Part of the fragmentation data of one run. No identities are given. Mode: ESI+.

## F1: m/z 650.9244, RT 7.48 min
[
[89.0611,15%]
[90.0667,17%]
[97.1015,15%]
[133.0833,37%]
[175.1359,16%]
[177.1127,65%]
[239.1392,13%]
[270.2917,13%]
[289.1579,13%]
[309.1889,13%]
[313.3109,36%]
[314.3143,23%]
[331.1607,18%]
[357.3311,18%]
[377.2098,23%]
[426.2839,13%]
[639.9271,13%]
[647.4697,36%]
[647.9410,22%]
[648.4598,53%]
[648.9509,13%]
[650.9182,100%]
]

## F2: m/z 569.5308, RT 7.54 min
[
[85.1030,6%]
[89.0552,6%]
[91.0543,7%]
[113.1330,8%]
[135.0741,6%]
[141.1594,8%]
[177.1112,6%]
[191.1319,6%]
[201.0459,6%]
[205.1363,7%]
[221.1352,14%]
[222.1377,7%]
[237.0388,6%]
[265.1606,7%]
[283.1749,8%]
[295.2203,7%]
[299.2236,6%]
[301.2783,7%]
[327.1978,8%]
[531.3352,10%]
[551.5231,14%]
[569.5319,100%]
]

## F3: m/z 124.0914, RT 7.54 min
[
[123.0909,5%]
[123.1148,4%]
[124.0373,13%]
[124.0868,100%]
[124.1653,1%]
]

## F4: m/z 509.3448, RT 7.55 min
[
[101.0646,5%]
[133.0914,9%]
[141.0927,5%]
[166.0865,6%]
[167.0693,4%]
[167.1017,5%]
[235.1317,5%]
[243.1086,4%]
[248.2164,4%]
[251.0817,5%]
[253.1440,5%]
[255.1604,5%]
[283.1757,7%]
[291.1596,6%]
[307.2351,4%]
[317.2234,5%]
[395.2771,7%]
[472.3658,5%]
[493.4089,14%]
[494.4075,7%]
[507.3285,14%]
[509.3454,100%]
]

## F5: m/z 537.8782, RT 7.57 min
[
[89.0574,38%]
[97.1009,26%]
[117.0879,21%]
[133.0869,100%]
[134.0901,20%]
[177.1107,71%]
[210.1166,23%]
[219.1191,23%]
[221.1340,25%]
[225.2588,41%]
[265.1604,22%]
[283.1726,25%]
[313.3140,22%]
[331.1723,32%]
[333.1837,21%]
[357.3371,47%]
[377.2129,48%]
[417.2371,32%]
[421.2466,25%]
[529.8720,36%]
[535.3918,26%]
[537.8807,52%]
]

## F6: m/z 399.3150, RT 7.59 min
[
[97.0631,18%]
[97.1015,15%]
[125.0592,100%]
[126.0689,11%]
[132.1005,16%]
[143.0707,63%]
[180.0779,14%]
[186.9680,9%]
[189.1656,10%]
[203.1836,12%]
[221.1603,19%]
[225.1139,12%]
[239.2368,43%]
[240.2432,10%]
[253.1678,10%]
[287.2286,12%]
[291.2273,13%]
[296.3032,11%]
[297.2478,14%]
[299.2696,17%]
[362.2411,10%]
[399.3144,34%]
]

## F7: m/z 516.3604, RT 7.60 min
[
[83.0893,33%]
[113.1277,31%]
[133.0870,100%]
[135.0953,35%]
[167.1045,30%]
[177.1082,88%]
[179.1180,34%]
[221.1340,63%]
[222.1387,32%]
[232.1246,49%]
[247.1179,29%]
[252.1655,33%]
[269.2843,42%]
[299.2521,58%]
[313.3049,76%]
[315.3122,29%]
[378.2120,59%]
[392.7496,32%]
[415.2368,31%]
[419.3706,54%]
[481.3768,29%]
[489.8013,34%]
]

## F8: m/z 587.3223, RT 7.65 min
[
[118.0813,5%]
[191.0727,7%]
[199.1392,6%]
[250.0276,6%]
[257.1590,7%]
[263.2412,8%]
[298.2708,7%]
[300.2014,4%]
[312.2447,5%]
[351.3091,5%]
[427.3492,6%]
[428.3551,7%]
[433.2887,5%]
[440.3434,5%]
[499.2628,5%]
[507.4162,6%]
[549.4484,4%]
[550.4908,7%]
[568.4929,16%]
[569.5078,10%]
[573.7953,6%]
[587.3210,100%]
]

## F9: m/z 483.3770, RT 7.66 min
[
[124.0197,13%]
[189.1099,35%]
[201.0054,6%]
[224.0741,3%]
[261.1449,10%]
[279.0246,10%]
[293.1867,8%]
[355.3322,8%]
[381.3043,8%]
[441.4239,11%]
[480.2068,4%]
[480.3053,7%]
[481.3623,72%]
[483.3721,100%]
]

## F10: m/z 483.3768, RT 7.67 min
[
[109.0969,8%]
[124.0389,4%]
[125.0956,5%]
[128.0698,4%]
[133.0732,4%]
[189.1131,9%]
[195.0842,3%]
[199.1564,5%]
[213.1242,4%]
[215.0531,3%]
[224.0739,3%]
[227.1292,3%]
[228.1337,4%]
[258.1913,3%]
[321.9184,3%]
[333.2371,4%]
[380.2481,3%]
[393.2475,4%]
[396.2051,3%]
[481.2517,3%]
[481.3684,22%]
[483.3732,100%]
]

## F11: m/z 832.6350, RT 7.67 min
[
[89.0592,14%]
[133.0900,11%]
[177.1189,11%]
[195.0876,11%]
[216.0661,12%]
[220.0800,11%]
[225.2472,11%]
[231.1414,11%]
[233.1835,18%]
[266.1680,12%]
[275.1431,9%]
[283.2617,9%]
[302.2516,11%]
[312.2809,13%]
[345.2253,11%]
[357.3244,11%]
[377.1665,11%]
[435.1864,11%]
[436.4139,11%]
[451.9607,12%]
[815.5853,21%]
[832.6273,100%]
]

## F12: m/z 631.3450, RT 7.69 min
[
[132.1033,13%]
[135.0990,11%]
[147.1140,19%]
[150.1332,12%]
[177.1579,10%]
[183.1125,7%]
[209.0754,13%]
[227.1334,10%]
[233.1724,8%]
[241.0945,8%]
[331.1624,10%]
[393.1943,9%]
[421.3494,8%]
[430.3405,7%]
[455.3243,13%]
[511.3885,16%]
[513.4047,7%]
[598.4736,7%]
[602.3343,8%]
[610.4777,8%]
[629.4680,25%]
[631.3432,100%]
]

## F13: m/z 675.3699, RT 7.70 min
[
[100.0812,3%]
[123.0833,3%]
[133.0870,4%]
[180.0907,3%]
[197.0799,2%]
[224.1189,3%]
[233.1517,4%]
[247.1553,2%]
[249.1441,3%]
[299.0727,2%]
[317.2106,3%]
[327.1314,2%]
[355.0688,2%]
[357.0511,2%]
[421.8008,2%]
[467.3694,5%]
[475.3790,2%]
[555.4248,15%]
[613.4036,2%]
[629.4796,2%]
[642.5062,3%]
[675.3712,100%]
]

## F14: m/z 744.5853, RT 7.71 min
[
[89.0649,16%]
[117.0930,15%]
[133.0848,19%]
[175.1192,12%]
[177.0879,10%]
[177.1104,24%]
[184.0729,12%]
[255.2103,12%]
[269.2991,11%]
[310.1982,11%]
[355.2597,10%]
[381.3001,13%]
[398.2242,12%]
[458.3309,11%]
[519.4137,12%]
[523.3708,11%]
[542.3709,11%]
[555.3738,11%]
[611.3272,11%]
[639.4623,11%]
[727.5643,26%]
[744.5854,100%]
]

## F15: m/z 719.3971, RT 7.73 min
[
[117.0878,3%]
[175.1316,5%]
[209.1520,3%]
[226.1138,3%]
[227.1333,4%]
[299.1638,2%]
[309.2811,2%]
[313.2698,2%]
[334.0177,3%]
[404.2617,3%]
[431.3521,4%]
[487.3436,3%]
[491.2159,3%]
[569.4152,2%]
[587.4747,2%]
[599.4499,13%]
[606.4232,3%]
[618.4772,3%]
[639.5203,3%]
[657.4726,3%]
[715.4661,4%]
[719.3995,100%]
]

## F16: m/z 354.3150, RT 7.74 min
[
[75.0284,4%]
[98.0438,4%]
[99.0614,6%]
[106.0403,4%]
[113.0746,8%]
[117.0748,10%]
[127.0942,5%]
[129.0744,5%]
[131.0927,11%]
[149.1002,7%]
[167.1033,4%]
[201.1785,5%]
[235.2364,4%]
[254.3000,5%]
[256.2121,4%]
[295.2900,6%]
[313.2945,22%]
[315.3099,4%]
[331.3034,95%]
[332.3062,15%]
[349.3217,6%]
[354.3181,100%]
]

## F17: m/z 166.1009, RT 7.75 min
[
[103.0531,9%]
[115.9608,7%]
[124.0860,46%]
[125.0835,15%]
[166.0983,100%]
]

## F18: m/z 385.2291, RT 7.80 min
[
[131.0819,8%]
[169.0982,22%]
[173.1298,13%]
[191.0251,17%]
[205.1965,16%]
[243.1274,7%]
[255.1215,21%]
[262.9595,15%]
[273.2515,14%]
[319.2193,18%]
[385.2336,100%]
]

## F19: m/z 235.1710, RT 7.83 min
[
[86.0968,100%]
]

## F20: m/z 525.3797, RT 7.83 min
[
[99.0433,6%]
[115.0753,6%]
[133.0857,7%]
[141.1643,6%]
[177.1239,7%]
[184.0750,6%]
[193.1180,6%]
[219.1708,5%]
[236.1348,5%]
[243.1765,7%]
[271.1486,6%]
[275.1736,5%]
[297.1283,5%]
[311.2723,12%]
[313.3004,5%]
[329.2557,7%]
[441.7945,6%]
[507.4220,32%]
[508.4312,7%]
[509.4499,5%]
[510.2311,5%]
[525.3754,100%]
]

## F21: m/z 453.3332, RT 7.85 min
[
[166.0150,6%]
[249.2259,12%]
[267.1584,5%]
[276.0426,4%]
[284.8130,4%]
[381.3451,6%]
[417.2227,6%]
[425.3214,4%]
[450.9952,7%]
[451.2296,5%]
[451.3324,6%]
[453.3304,100%]
]

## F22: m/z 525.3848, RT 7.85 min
[
[133.0824,97%]
[193.1205,50%]
[218.1150,33%]
[240.1539,100%]
[241.1486,51%]
[243.1115,61%]
[247.0642,48%]
[293.0669,61%]
[319.1692,42%]
[381.2932,76%]
[451.0408,80%]
[467.3524,94%]
[507.3858,27%]
[507.4385,55%]
[507.8887,23%]
[508.4165,85%]
[521.3159,23%]
[522.3426,36%]
[523.3257,51%]
[523.3609,38%]
[523.3980,51%]
]

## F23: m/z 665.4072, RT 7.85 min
[
[152.0920,67%]
[159.0906,54%]
[161.1351,63%]
[175.1287,43%]
[180.0646,71%]
[231.1575,68%]
[233.1679,59%]
[265.1037,53%]
[269.1844,87%]
[277.1844,43%]
[295.2273,56%]
[296.2865,60%]
[300.8029,55%]
[310.2917,51%]
[313.2342,52%]
[334.2304,71%]
[464.3448,48%]
[474.3280,58%]
[662.4678,46%]
[663.3266,43%]
[663.3916,91%]
[663.4352,100%]
]

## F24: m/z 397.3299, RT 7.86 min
[
[126.0739,3%]
[175.0235,6%]
[208.8892,5%]
[221.1148,4%]
[296.2955,13%]
[325.2521,4%]
[338.1357,3%]
[347.1421,5%]
[379.3075,7%]
[395.3018,4%]
[395.3869,7%]
[397.3329,100%]
]

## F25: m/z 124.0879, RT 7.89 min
[
[108.0567,2%]
[124.0858,100%]
]

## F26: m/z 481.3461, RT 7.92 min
[
[123.0411,59%]
[127.0451,78%]
[129.0501,59%]
[167.1100,64%]
[179.0605,91%]
[191.1043,60%]
[192.1088,51%]
[193.1238,48%]
[195.1009,70%]
[197.1446,49%]
[211.1013,44%]
[221.1337,100%]
[223.0991,84%]
[227.1250,43%]
[227.1423,58%]
[229.0046,73%]
[239.2360,67%]
[275.1556,43%]
[300.0691,60%]
[434.2030,48%]
[479.0822,71%]
[479.2463,70%]
]

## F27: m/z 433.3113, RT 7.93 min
[
[111.0848,14%]
[166.0809,9%]
[185.8858,9%]
[209.1469,14%]
[215.1513,15%]
[216.1350,17%]
[243.1267,10%]
[267.1577,5%]
[306.1341,19%]
[331.2572,7%]
[340.3009,4%]
[409.2784,15%]
[415.2750,9%]
[415.3603,7%]
[428.6555,4%]
[433.3090,100%]
]

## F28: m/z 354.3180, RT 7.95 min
[
[77.0039,3%]
[95.0136,5%]
[101.0449,3%]
[125.0756,3%]
[127.0922,4%]
[131.0874,9%]
[135.0817,4%]
[147.0811,3%]
[204.1847,3%]
[313.2879,12%]
[331.3035,100%]
[332.3046,18%]
[349.3144,12%]
[354.3188,58%]
]

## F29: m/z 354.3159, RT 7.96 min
[
[97.1018,3%]
[99.0611,5%]
[148.0786,3%]
[313.2973,18%]
[314.2962,9%]
[331.3021,100%]
[332.3029,23%]
[333.3067,4%]
[349.3128,9%]
[354.3187,73%]
]

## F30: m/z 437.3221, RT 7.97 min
[
[103.0513,8%]
[115.0710,8%]
[121.0660,6%]
[126.0312,7%]
[215.1797,4%]
[239.0881,3%]
[252.1257,8%]
[265.1422,5%]
[306.0138,4%]
[414.7760,7%]
[437.3253,100%]
]

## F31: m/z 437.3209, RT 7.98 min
[
[99.0794,7%]
[123.1145,5%]
[161.1283,1%]
[203.1827,3%]
[205.1963,4%]
[222.8874,3%]
[231.2066,3%]
[237.1822,3%]
[241.1881,3%]
[243.9363,2%]
[249.1112,3%]
[265.1957,4%]
[293.2117,3%]
[321.2175,4%]
[415.2448,3%]
[417.1546,3%]
[419.2740,1%]
[421.0224,3%]
[434.4193,3%]
[435.3080,3%]
[437.3234,100%]
]

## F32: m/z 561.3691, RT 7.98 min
[
[95.0879,100%]
[225.1471,69%]
[233.1028,91%]
[249.1093,66%]
[309.1739,58%]
[377.2976,39%]
[390.0365,27%]
[424.9807,63%]
[431.3640,78%]
[433.3419,88%]
[473.3654,40%]
[481.4640,73%]
[559.2824,33%]
[559.4030,46%]
]

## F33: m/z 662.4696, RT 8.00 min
[
[89.0576,55%]
[90.0620,42%]
[133.0847,100%]
[135.1031,33%]
[137.0970,34%]
[166.0891,68%]
[177.1103,81%]
[221.1430,49%]
[239.1545,35%]
[363.2151,34%]
[371.2301,52%]
[377.2107,41%]
[385.3729,33%]
[391.2941,45%]
[392.2063,33%]
[448.5092,36%]
[463.2530,46%]
[469.3448,42%]
[624.4248,36%]
[653.4494,55%]
[653.9551,37%]
[659.4796,98%]
]

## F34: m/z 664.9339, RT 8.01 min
[
[131.0719,25%]
[133.0894,27%]
[141.0375,26%]
[144.0746,23%]
[171.0075,23%]
[177.1131,40%]
[189.0824,31%]
[193.1257,29%]
[233.1809,43%]
[297.2961,28%]
[309.2850,23%]
[312.3126,28%]
[355.2573,26%]
[457.3258,36%]
[471.3291,22%]
[501.3678,28%]
[527.3928,23%]
[626.9926,24%]
[643.6056,52%]
[661.9543,60%]
[663.4288,100%]
[664.9286,59%]
]

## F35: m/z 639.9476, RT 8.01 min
[
[113.0618,33%]
[117.0908,55%]
[133.0840,78%]
[155.0956,33%]
[177.1128,90%]
[209.1163,43%]
[221.1327,78%]
[227.1914,28%]
[247.1165,29%]
[253.2815,37%]
[271.2068,31%]
[289.1653,62%]
[297.3168,43%]
[303.1988,35%]
[333.1929,100%]
[341.3348,55%]
[377.2112,52%]
[517.3314,31%]
[551.3113,32%]
[613.3449,38%]
[637.4535,50%]
[637.4975,37%]
]

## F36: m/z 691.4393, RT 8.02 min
[
[88.0472,5%]
[101.0741,7%]
[108.0855,6%]
[209.0815,7%]
[251.1218,5%]
[295.0989,7%]
[305.2376,5%]
[307.1858,6%]
[309.1279,5%]
[309.2757,5%]
[310.2718,6%]
[353.2361,6%]
[371.3207,5%]
[417.2380,5%]
[435.2007,10%]
[503.3279,9%]
[505.3510,9%]
[506.3576,5%]
[547.3436,5%]
[689.4612,10%]
[689.5205,6%]
[691.4364,100%]
]

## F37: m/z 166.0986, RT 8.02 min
[
[124.0886,36%]
[149.0605,11%]
[149.0884,11%]
[166.0967,100%]
]

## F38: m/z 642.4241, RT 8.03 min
[
[89.0607,15%]
[98.1015,12%]
[113.1330,14%]
[117.0903,10%]
[133.0842,24%]
[139.1500,10%]
[173.1259,11%]
[177.1134,27%]
[181.1937,12%]
[193.1185,14%]
[253.2749,10%]
[283.1656,14%]
[309.1934,12%]
[315.3032,10%]
[377.2152,11%]
[385.3686,10%]
[446.8281,11%]
[632.4537,14%]
[639.4547,18%]
[639.9442,15%]
[640.4437,24%]
[642.4194,100%]
]

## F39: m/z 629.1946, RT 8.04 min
[
[171.1197,21%]
[223.0644,100%]
[227.1208,37%]
[232.1288,38%]
[266.9870,25%]
[275.2507,20%]
[283.0371,26%]
[285.0058,44%]
[297.0862,29%]
[299.0640,40%]
[355.0687,68%]
[355.2062,55%]
[371.1008,80%]
[372.1116,26%]
[374.2101,23%]
[389.2440,21%]
[425.3394,25%]
[441.3547,29%]
[456.3888,21%]
[458.1879,25%]
[483.3606,35%]
[611.4551,59%]
]

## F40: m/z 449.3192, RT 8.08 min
[
[99.0793,4%]
[150.1024,4%]
[177.1627,6%]
[179.0649,2%]
[189.0872,4%]
[205.0481,5%]
[213.0011,5%]
[224.9650,4%]
[261.1740,3%]
[270.2484,5%]
[284.8015,4%]
[287.1035,3%]
[300.8105,7%]
[329.3163,3%]
[333.0804,5%]
[345.1548,4%]
[379.1220,4%]
[385.0874,3%]
[429.3477,5%]
[433.4120,3%]
[447.3356,6%]
[449.3210,100%]
]

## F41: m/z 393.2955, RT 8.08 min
[
[92.0123,4%]
[179.0724,7%]
[238.0918,10%]
[289.2542,9%]
[296.1460,5%]
[307.9215,6%]
[332.1857,13%]
[333.2494,4%]
[353.2809,14%]
[373.3109,7%]
[391.2033,8%]
[393.2988,100%]
]

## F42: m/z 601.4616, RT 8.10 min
[
[113.0596,12%]
[115.0715,14%]
[117.0934,8%]
[139.1126,9%]
[183.1010,11%]
[203.1212,8%]
[283.1524,12%]
[287.1961,23%]
[296.2927,11%]
[332.3090,11%]
[333.1191,11%]
[348.2809,13%]
[399.2141,9%]
[410.3488,10%]
[427.3648,23%]
[441.3549,13%]
[455.3584,10%]
[513.0240,8%]
[546.4241,8%]
[583.4182,8%]
[599.3774,8%]
[601.4662,100%]
]

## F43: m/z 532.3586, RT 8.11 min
[
[104.0435,18%]
[115.1100,73%]
[117.0894,92%]
[133.0834,51%]
[134.0882,25%]
[173.1522,91%]
[175.1319,78%]
[177.1147,36%]
[195.1012,25%]
[233.1705,47%]
[234.1763,33%]
[245.1368,26%]
[317.1821,19%]
[320.1986,17%]
[385.3608,23%]
[407.3102,18%]
[469.3698,19%]
[521.3569,28%]
[525.2929,30%]
[526.2891,23%]
[529.8871,32%]
[532.3562,100%]
]

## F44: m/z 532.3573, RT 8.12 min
[
[85.0977,20%]
[99.0808,18%]
[115.0738,24%]
[115.1122,100%]
[117.0926,96%]
[133.0833,21%]
[173.1528,69%]
[175.1311,66%]
[176.1463,13%]
[177.1131,13%]
[213.1063,14%]
[227.1292,32%]
[228.1372,16%]
[233.1763,82%]
[234.1815,16%]
[239.1497,20%]
[271.2105,13%]
[292.2224,19%]
[309.2256,15%]
[333.1890,20%]
[377.2093,17%]
[521.3710,16%]
]

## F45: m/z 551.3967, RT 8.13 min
[
[100.1103,14%]
[107.9704,14%]
[115.0741,17%]
[115.1121,27%]
[117.0909,27%]
[173.1544,94%]
[174.1584,19%]
[227.1398,14%]
[231.1927,15%]
[249.1956,15%]
[264.1385,16%]
[272.1935,14%]
[280.2750,19%]
[298.3543,16%]
[301.2218,19%]
[307.2502,15%]
[347.2744,27%]
[411.1866,15%]
[543.3738,16%]
[544.3785,19%]
[549.5025,15%]
[551.3910,100%]
]

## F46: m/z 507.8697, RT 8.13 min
[
[133.0857,66%]
[133.1013,41%]
[139.1480,56%]
[165.1266,45%]
[169.1975,44%]
[177.1141,62%]
[189.1073,38%]
[199.1368,62%]
[221.1325,44%]
[233.1565,41%]
[243.1140,46%]
[244.1247,45%]
[267.2706,59%]
[297.3084,38%]
[341.3399,69%]
[343.0673,49%]
[377.2135,99%]
[380.2931,38%]
[419.2132,74%]
[499.3438,89%]
[499.8577,67%]
[506.3656,100%]
]

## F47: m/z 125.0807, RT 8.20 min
[
[124.0381,6%]
[124.0875,100%]
[125.0409,3%]
[125.0817,22%]
]

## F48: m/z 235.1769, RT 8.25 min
[
[86.0974,15%]
[150.0922,1%]
[217.1352,2%]
[235.1804,100%]
]

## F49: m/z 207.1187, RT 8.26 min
[
[99.0781,22%]
[104.0445,27%]
[124.0832,9%]
[165.0653,13%]
[165.1127,100%]
[166.1019,64%]
[191.0976,21%]
]

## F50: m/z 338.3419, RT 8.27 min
[
[83.0880,10%]
[97.0640,3%]
[109.1017,8%]
[125.1338,9%]
[191.1793,8%]
[218.8627,8%]
[235.0891,9%]
[252.2312,7%]
[264.2726,8%]
[279.2659,9%]
[293.2393,6%]
[296.1547,11%]
[319.2223,5%]
[321.3227,10%]
[322.3159,18%]
[323.0759,4%]
[338.3381,100%]
]

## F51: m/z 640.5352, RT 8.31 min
[
[101.0738,30%]
[133.0866,19%]
[213.1097,14%]
[232.0697,15%]
[239.2285,19%]
[253.2853,16%]
[292.2119,11%]
[297.2234,12%]
[311.2951,15%]
[407.2856,17%]
[412.3594,18%]
[413.2487,13%]
[438.3372,20%]
[447.2895,16%]
[455.4019,15%]
[473.2543,15%]
[566.4178,13%]
[623.5043,30%]
[624.4945,11%]
[638.4927,21%]
[638.5187,22%]
[640.5425,100%]
]

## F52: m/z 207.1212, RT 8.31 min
[
[104.0431,13%]
[107.0817,9%]
[164.0812,20%]
[165.0742,5%]
[165.1143,100%]
[166.1108,35%]
[190.0968,14%]
]

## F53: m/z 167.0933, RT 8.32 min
[
[110.0656,24%]
[124.0857,100%]
[143.9761,26%]
[148.0842,31%]
[151.0111,34%]
[167.0964,72%]
]

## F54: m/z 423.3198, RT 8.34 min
[
[119.0773,18%]
[123.0407,4%]
[135.1173,14%]
[151.1469,16%]
[177.1620,14%]
[191.1713,16%]
[196.1329,18%]
[211.0964,12%]
[227.1439,11%]
[246.0035,16%]
[263.1307,13%]
[272.0752,10%]
[273.1160,11%]
[355.2907,14%]
[362.1704,14%]
[389.3839,11%]
[409.2770,12%]
[421.2191,10%]
[423.3210,100%]
]

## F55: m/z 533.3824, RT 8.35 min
[
[140.0702,15%]
[163.0732,14%]
[177.1296,15%]
[186.0579,11%]
[205.1915,8%]
[220.1066,10%]
[234.9732,8%]
[249.1081,16%]
[270.2488,8%]
[277.1363,8%]
[284.8138,13%]
[297.1651,8%]
[378.2057,9%]
[383.3097,10%]
[387.1565,8%]
[414.0195,11%]
[431.2487,9%]
[469.1143,8%]
[499.2122,10%]
[515.3918,11%]
[531.3613,17%]
[533.3828,100%]
]

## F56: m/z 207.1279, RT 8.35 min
[
[148.0905,19%]
[153.1097,28%]
[165.0883,13%]
[165.1144,100%]
[166.0945,34%]
]

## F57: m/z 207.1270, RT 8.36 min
[
[124.0904,15%]
[148.0881,26%]
[164.1237,14%]
[165.0817,22%]
[165.1150,100%]
[166.1178,8%]
]

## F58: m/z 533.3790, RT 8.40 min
[
[109.1012,6%]
[160.1161,8%]
[163.0736,7%]
[168.0399,5%]
[175.1296,6%]
[205.2001,3%]
[262.2470,3%]
[277.1419,10%]
[283.0368,4%]
[302.8252,6%]
[307.1528,2%]
[314.1627,5%]
[354.0708,4%]
[403.3216,3%]
[437.3549,5%]
[447.3633,3%]
[489.8023,4%]
[499.4196,5%]
[517.3104,3%]
[529.8690,3%]
[531.3883,7%]
[533.3787,100%]
]

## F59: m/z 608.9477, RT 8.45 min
[
[101.0978,8%]
[115.1123,37%]
[117.0893,29%]
[168.0344,7%]
[173.1529,100%]
[174.1545,10%]
[175.1317,7%]
[185.1391,10%]
[214.1504,8%]
[231.1948,34%]
[243.1731,14%]
[255.1515,7%]
[273.1662,7%]
[289.2307,8%]
[311.2247,7%]
[369.2887,9%]
[371.2538,11%]
[389.2685,11%]
[463.3670,7%]
[543.3837,7%]
[607.4164,9%]
[608.9520,9%]
]

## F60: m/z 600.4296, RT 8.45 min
[
[81.0294,13%]
[101.0942,8%]
[103.0528,7%]
[115.0738,9%]
[115.1108,84%]
[117.0910,38%]
[118.0944,10%]
[173.1522,100%]
[174.1548,15%]
[175.1315,8%]
[231.1958,26%]
[233.1745,26%]
[243.1817,8%]
[291.2227,13%]
[301.2151,9%]
[307.2506,9%]
[311.2240,7%]
[347.2898,9%]
[371.2424,10%]
[411.3560,9%]
[487.3302,7%]
[503.3550,10%]
]

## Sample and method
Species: Homo sapiens
MS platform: maXis
Study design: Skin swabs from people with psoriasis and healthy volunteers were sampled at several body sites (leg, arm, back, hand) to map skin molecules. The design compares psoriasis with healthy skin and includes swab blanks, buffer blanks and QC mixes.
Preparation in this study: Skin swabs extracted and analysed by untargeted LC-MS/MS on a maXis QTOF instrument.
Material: skin swab
Clinical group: psoriasis
Dataset: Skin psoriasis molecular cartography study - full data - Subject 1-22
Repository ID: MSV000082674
